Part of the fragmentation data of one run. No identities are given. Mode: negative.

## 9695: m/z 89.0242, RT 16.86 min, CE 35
**Large (>20%)** 89.0240,78.6540

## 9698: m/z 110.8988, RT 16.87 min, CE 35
**Large (>20%)** 57.6233,104.5535,51.8721

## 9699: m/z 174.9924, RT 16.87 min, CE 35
**Large (>20%)** 59.0135,57.9688
**Medium (5-20%)** 165.9353,52.9122,91.1103

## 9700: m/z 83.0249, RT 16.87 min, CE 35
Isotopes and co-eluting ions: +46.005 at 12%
**Large (>20%)** 83.0245,71.2671,53.8888

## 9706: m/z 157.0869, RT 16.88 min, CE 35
**Large (>20%)** 59.0135

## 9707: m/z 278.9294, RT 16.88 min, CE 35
**Large (>20%)** 59.0135,78.9768,149.9659,150.0087,204.0794
**Medium (5-20%)** 149.9898,191.1245,268.3151,141.0159,137.1128

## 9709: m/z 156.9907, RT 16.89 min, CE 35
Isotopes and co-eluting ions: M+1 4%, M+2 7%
**Large (>20%)** 59.0135

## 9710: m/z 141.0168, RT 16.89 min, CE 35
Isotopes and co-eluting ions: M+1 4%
**Large (>20%)** 59.0135
**Small (<5%)** 78.9183

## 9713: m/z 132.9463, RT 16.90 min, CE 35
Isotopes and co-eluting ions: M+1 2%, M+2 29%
**Large (>20%)** 59.0135
**Medium (5-20%)** 63.0907,65.9915,63.8863,98.9124,79.9173

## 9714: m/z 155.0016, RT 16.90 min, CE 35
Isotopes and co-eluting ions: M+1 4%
**Large (>20%)** 59.0135
**Small (<5%)** 76.9697

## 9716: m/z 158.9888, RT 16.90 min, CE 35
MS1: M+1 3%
**Large (>20%)** 59.0135
**Small (<5%)** 61.0176,60.0168,57.9563,127.0419,111.9707,63.9299

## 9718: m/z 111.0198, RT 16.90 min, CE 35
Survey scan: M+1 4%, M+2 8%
**Large (>20%)** 111.0194,80.1015,72.9916

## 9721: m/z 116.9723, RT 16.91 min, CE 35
**Large (>20%)** 59.0134,97.0938,57.5979,97.2259,51.2359,63.4311

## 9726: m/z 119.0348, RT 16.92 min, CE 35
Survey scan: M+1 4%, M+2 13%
**Large (>20%)** 59.0135

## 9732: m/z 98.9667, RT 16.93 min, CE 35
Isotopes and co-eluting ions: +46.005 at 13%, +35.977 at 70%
**Large (>20%)** 60.9926,59.0134,75.8916,60.9943

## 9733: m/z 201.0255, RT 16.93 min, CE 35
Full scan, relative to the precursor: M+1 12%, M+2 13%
**Large (>20%)** 59.0135
**Medium (5-20%)** 80.0336,110.8596,107.0627,76.8850

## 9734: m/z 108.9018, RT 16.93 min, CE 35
**Large (>20%)** 73.2856,55.6187,52.1189

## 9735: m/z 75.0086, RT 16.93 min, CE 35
**Large (>20%)** 75.0083,53.2526,68.3836,60.5165,63.8837,52.6025,71.1322

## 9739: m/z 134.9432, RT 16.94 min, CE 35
**Large (>20%)** 59.0134,99.9254,66.3277,87.4326,72.6734,60.2426,104.6821,79.1341,50.3230,102.6324

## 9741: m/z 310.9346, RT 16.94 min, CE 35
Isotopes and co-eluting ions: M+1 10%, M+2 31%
**Large (>20%)** 59.0134,149.9962,87.0022,85.1141,87.9544

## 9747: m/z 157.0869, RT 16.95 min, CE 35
**Large (>20%)** 59.0135

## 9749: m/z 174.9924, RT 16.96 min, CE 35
**Large (>20%)** 59.0135,132.9815
**Medium (5-20%)** 133.3004,108.0213,76.1488,54.3123,64.4582,103.7043,87.5580,74.7130

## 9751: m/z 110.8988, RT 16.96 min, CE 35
**Large (>20%)** 91.7978,58.0770,63.2366,95.2522,88.3152,50.5738,68.1371,55.6828,56.3979,52.2405

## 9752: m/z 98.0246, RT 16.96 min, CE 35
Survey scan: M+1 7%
**Large (>20%)** 60.9926,80.0775,57.9878,63.9349,64.9712

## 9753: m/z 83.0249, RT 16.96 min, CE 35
**Large (>20%)** 83.0246,78.2884,53.1591,55.3981

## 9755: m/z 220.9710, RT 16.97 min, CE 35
**Large (>20%)** 59.0134,166.9831,154.9454,109.1405,132.0700,73.0288

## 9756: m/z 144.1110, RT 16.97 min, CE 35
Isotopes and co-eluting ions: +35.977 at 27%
**Large (>20%)** 61.9878,66.0077,59.0134,91.0243,104.8876,97.9811

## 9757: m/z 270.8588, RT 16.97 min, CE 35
**Large (>20%)** 89.1136,132.9458,115.9455,59.0478,165.1771,73.0656

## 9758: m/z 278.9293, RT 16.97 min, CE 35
**Large (>20%)** 59.0136,59.0150
**Medium (5-20%)** 84.9152,116.0865,82.0631,96.0637,152.1479

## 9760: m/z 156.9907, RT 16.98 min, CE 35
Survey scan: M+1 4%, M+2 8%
**Large (>20%)** 59.0135

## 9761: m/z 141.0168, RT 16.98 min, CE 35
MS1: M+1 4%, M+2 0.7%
**Large (>20%)** 59.0135
**Small (<5%)** 78.9184

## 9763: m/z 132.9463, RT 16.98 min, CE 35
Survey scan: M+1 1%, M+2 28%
**Large (>20%)** 59.0135
**Medium (5-20%)** 53.9834,68.0495,99.0509,85.0298,103.0802

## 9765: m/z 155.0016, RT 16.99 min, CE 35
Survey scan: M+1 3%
**Large (>20%)** 59.0135
**Small (<5%)** 76.9696

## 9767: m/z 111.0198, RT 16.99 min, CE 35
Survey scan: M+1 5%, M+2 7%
**Large (>20%)** 111.0195,51.1822,80.0803,108.7486

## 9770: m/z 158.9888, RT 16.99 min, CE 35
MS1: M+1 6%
**Large (>20%)** 59.0135
**Small (<5%)** 61.0177,76.2667,62.5798,53.5996,86.2264,112.8465,94.8486,51.5035,107.1940

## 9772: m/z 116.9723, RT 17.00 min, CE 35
**Large (>20%)** 59.0134,73.0290,73.9456,90.1114

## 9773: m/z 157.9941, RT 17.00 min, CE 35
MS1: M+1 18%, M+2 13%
**Large (>20%)** 59.0135,60.0169
**Small (<5%)** 136.9480,148.1346,122.1474,56.9202

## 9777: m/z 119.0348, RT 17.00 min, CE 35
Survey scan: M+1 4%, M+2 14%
**Large (>20%)** 59.0135

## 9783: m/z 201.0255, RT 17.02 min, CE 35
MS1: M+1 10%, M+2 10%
**Large (>20%)** 59.0135
**Medium (5-20%)** 73.7046,148.2190,154.8505,162.7946,167.5960,159.4890,111.3281,138.2568,72.6209

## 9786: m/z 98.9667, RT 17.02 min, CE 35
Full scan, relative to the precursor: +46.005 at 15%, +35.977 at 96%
**Large (>20%)** 60.9929,60.9942,59.0134
**Medium (5-20%)** 84.8806

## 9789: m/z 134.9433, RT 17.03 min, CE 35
**Large (>20%)** 59.0134,110.9015,107.0761,91.9656

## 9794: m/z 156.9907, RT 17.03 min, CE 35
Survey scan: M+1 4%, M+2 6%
**Large (>20%)** 59.0135

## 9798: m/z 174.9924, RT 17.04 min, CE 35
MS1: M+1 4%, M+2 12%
**Large (>20%)** 59.0135
**Medium (5-20%)** 79.5545,151.0701,140.5175,112.6530

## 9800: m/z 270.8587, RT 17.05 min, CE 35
**Large (>20%)** 152.0656,222.1508,68.0295,71.9550,66.9379

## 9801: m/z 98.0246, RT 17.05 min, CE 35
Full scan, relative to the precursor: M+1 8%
**Large (>20%)** 68.9426,67.8623,63.5655,80.1212,91.6700,55.6400,56.2092

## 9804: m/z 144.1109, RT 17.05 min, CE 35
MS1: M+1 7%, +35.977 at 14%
**Large (>20%)** 61.9879,60.5546,102.8919,122.4132,63.3021,120.5415,112.3757,88.5400,65.6478,65.1593

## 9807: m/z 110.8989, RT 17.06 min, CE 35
**Large (>20%)** 58.1953,81.7298,50.8912,69.4475,62.9970

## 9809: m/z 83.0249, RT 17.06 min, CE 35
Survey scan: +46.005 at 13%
**Large (>20%)** 70.3398,81.0172,70.9052,57.5207,50.8332,61.3090,55.6470

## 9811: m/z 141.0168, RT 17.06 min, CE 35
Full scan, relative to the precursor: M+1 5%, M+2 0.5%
**Large (>20%)** 59.0135
**Small (<5%)** 78.9183

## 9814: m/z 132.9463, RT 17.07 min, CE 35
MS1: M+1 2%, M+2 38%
**Large (>20%)** 59.0135
**Medium (5-20%)** 53.0315,57.0763,94.8799

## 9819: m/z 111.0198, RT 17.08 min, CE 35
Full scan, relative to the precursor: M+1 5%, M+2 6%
**Large (>20%)** 111.0196,78.4525,54.9087,83.5151,85.6512,53.3757,68.8164,109.0886,71.2609,54.5582

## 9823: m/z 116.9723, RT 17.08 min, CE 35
**Large (>20%)** 59.0133,108.5476,67.5142,54.7262

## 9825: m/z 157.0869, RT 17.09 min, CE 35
**Large (>20%)** 59.0135

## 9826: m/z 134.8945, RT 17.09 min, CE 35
**Large (>20%)** 59.0134,134.8937

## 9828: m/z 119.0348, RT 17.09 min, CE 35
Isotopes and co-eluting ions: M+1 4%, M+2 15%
**Large (>20%)** 59.0135

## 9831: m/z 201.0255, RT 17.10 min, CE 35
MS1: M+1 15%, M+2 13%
**Large (>20%)** 59.0135
**Medium (5-20%)** 74.8967,102.8786,113.9938,71.9703

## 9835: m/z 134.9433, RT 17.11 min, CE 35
**Large (>20%)** 59.0133,110.1110

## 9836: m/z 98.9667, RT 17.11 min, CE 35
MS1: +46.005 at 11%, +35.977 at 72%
**Large (>20%)** 60.9928
**Medium (5-20%)** 72.0840,60.1220,50.1623,94.2151,89.2332,65.2207

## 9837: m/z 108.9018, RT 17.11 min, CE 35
**Large (>20%)** 51.6363,81.2578,54.5721,69.4915,66.1758,51.2891,75.7878

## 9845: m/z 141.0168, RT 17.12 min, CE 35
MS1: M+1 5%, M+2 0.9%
**Large (>20%)** 59.0135

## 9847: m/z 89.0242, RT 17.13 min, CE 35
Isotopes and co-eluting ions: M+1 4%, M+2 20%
**Large (>20%)** 89.0238,53.8866

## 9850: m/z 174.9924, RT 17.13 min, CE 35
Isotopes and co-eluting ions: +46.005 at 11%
**Large (>20%)** 59.0135
**Medium (5-20%)** 164.8250,75.0919,130.9955

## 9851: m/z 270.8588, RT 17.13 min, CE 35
**Large (>20%)** 59.0134,50.9312,84.0024,151.8130,81.9236

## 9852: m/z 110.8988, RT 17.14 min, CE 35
**Large (>20%)** 91.0400,107.0741,58.9903,76.9418

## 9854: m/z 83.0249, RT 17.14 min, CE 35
**Large (>20%)** 67.1106,58.9354,77.2695,83.0246,59.9012

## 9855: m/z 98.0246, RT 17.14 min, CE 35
**Large (>20%)** 74.8194,92.1108,87.7322,54.7821,62.8484,84.0932,67.0441

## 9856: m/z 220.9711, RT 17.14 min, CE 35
**Large (>20%)** 59.0134,205.1227,148.0524,57.9533,56.9920,112.9269,61.9011,210.8808,134.9411,69.0450

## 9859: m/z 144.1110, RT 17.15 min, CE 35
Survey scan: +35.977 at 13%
**Large (>20%)** 61.9879,60.0168,117.9002,122.0567

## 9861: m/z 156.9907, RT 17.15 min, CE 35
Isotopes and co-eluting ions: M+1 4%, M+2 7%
**Large (>20%)** 59.0135

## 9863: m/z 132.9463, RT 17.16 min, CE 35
**Large (>20%)** 59.0135,59.0148
**Medium (5-20%)** 71.2229,54.2680,69.5506

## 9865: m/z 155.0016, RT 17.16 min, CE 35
**Large (>20%)** 59.0135
**Small (<5%)** 76.9696

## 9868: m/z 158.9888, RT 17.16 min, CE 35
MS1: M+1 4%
**Large (>20%)** 59.0135
**Small (<5%)** 61.0177,65.0237,150.5353,117.3742,62.1208,112.7668,64.2919

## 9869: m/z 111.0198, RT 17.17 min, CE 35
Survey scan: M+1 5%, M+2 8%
**Large (>20%)** 111.0195,81.9182,87.1068,55.8848,62.6955

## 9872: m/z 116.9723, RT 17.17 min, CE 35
**Large (>20%)** 59.0134,73.0290,98.9655,99.9250

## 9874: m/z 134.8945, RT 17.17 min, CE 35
**Large (>20%)** 59.0135,134.8941,110.8766,64.9421,51.9575,94.9265

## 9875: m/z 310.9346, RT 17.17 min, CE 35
**Large (>20%)** 59.0134,219.9152,93.0239,128.0816

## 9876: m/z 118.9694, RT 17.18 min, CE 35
**Large (>20%)** 59.0135

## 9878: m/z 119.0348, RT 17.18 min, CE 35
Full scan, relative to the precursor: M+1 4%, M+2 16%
**Large (>20%)** 59.0135

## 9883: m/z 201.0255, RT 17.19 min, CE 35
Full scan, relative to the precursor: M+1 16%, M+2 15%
**Large (>20%)** 59.0135
**Medium (5-20%)** 55.8129,104.4742,133.7085,150.0852,125.2825,132.9733,81.5559,75.1139

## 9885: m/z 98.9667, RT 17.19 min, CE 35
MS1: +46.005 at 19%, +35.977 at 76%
**Large (>20%)** 60.9927,68.0426,62.9946,59.0135

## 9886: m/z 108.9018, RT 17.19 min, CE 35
**Large (>20%)** 67.0297,67.4630,90.5611,50.6631,105.1988,100.4216

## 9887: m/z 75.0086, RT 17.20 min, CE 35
**Large (>20%)** 75.0083,59.3115,65.9080,68.8992,51.1716

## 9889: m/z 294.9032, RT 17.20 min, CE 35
**Large (>20%)** 59.0135
**Medium (5-20%)** 138.8903,280.1805,89.9782,199.9727,120.1180,53.0625

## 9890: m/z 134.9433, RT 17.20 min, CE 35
**Large (>20%)** 59.0134,118.0646,95.9527,56.0081

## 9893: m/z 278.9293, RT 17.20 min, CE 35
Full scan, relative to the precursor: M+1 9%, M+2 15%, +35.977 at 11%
**Large (>20%)** 59.0134,150.0069,149.9883,59.9882,143.8678

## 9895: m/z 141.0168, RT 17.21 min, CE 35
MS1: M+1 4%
**Large (>20%)** 59.0135
**Small (<5%)** 78.9185

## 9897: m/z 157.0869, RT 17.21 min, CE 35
**Large (>20%)** 59.0135

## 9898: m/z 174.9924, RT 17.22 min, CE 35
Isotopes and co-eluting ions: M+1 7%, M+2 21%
**Large (>20%)** 59.0135,143.9974,77.6601,90.3762
**Medium (5-20%)** 51.5243,67.6871,75.7124,162.4515

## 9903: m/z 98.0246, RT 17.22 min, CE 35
**Large (>20%)** 58.0066,50.5845,76.9676,60.2304,58.8646,82.8977

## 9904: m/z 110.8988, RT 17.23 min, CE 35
**Large (>20%)** 54.7666,52.5456,55.1385,64.4158

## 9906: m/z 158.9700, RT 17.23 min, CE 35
**Large (>20%)** 59.0135
**Small (<5%)** 61.0176,60.0167,50.6503,133.7775

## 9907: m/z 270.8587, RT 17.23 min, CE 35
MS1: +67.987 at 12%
**Large (>20%)** 59.0134,74.8860,211.0439,139.9318,224.0823,161.1602

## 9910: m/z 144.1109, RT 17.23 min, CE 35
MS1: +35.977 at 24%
**Large (>20%)** 61.9880,112.5756,108.6806,66.2756,104.0185,56.5421,50.4240

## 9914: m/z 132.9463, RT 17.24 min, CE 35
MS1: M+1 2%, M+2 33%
**Large (>20%)** 59.0135,124.4009,59.1075
**Medium (5-20%)** 60.0595,62.8482,128.8234,118.7216,51.1569,65.8517,129.6449

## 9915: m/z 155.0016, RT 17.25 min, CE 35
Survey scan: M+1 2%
**Large (>20%)** 59.0135
**Small (<5%)** 76.9695

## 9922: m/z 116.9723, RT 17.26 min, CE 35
**Large (>20%)** 59.0133,73.0289,75.0083,60.0283

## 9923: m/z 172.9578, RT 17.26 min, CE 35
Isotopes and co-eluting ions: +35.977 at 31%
**Large (>20%)** 154.9468,149.9760,147.1923,160.0754,59.0135,112.9471

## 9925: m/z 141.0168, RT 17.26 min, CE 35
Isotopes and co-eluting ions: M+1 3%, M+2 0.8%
**Large (>20%)** 59.0135

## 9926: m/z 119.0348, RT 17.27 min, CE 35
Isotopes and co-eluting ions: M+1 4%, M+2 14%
**Large (>20%)** 59.0135

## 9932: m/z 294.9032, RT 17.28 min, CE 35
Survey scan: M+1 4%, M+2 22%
**Large (>20%)** 59.0135
**Medium (5-20%)** 213.0164,193.8460,90.0971

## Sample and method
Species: Vibrio cholerae
Instrument: Thermo Fusion Orbitrap
Material: bacterial cells
Strain: N16961 background
Method: hilic neg
Sample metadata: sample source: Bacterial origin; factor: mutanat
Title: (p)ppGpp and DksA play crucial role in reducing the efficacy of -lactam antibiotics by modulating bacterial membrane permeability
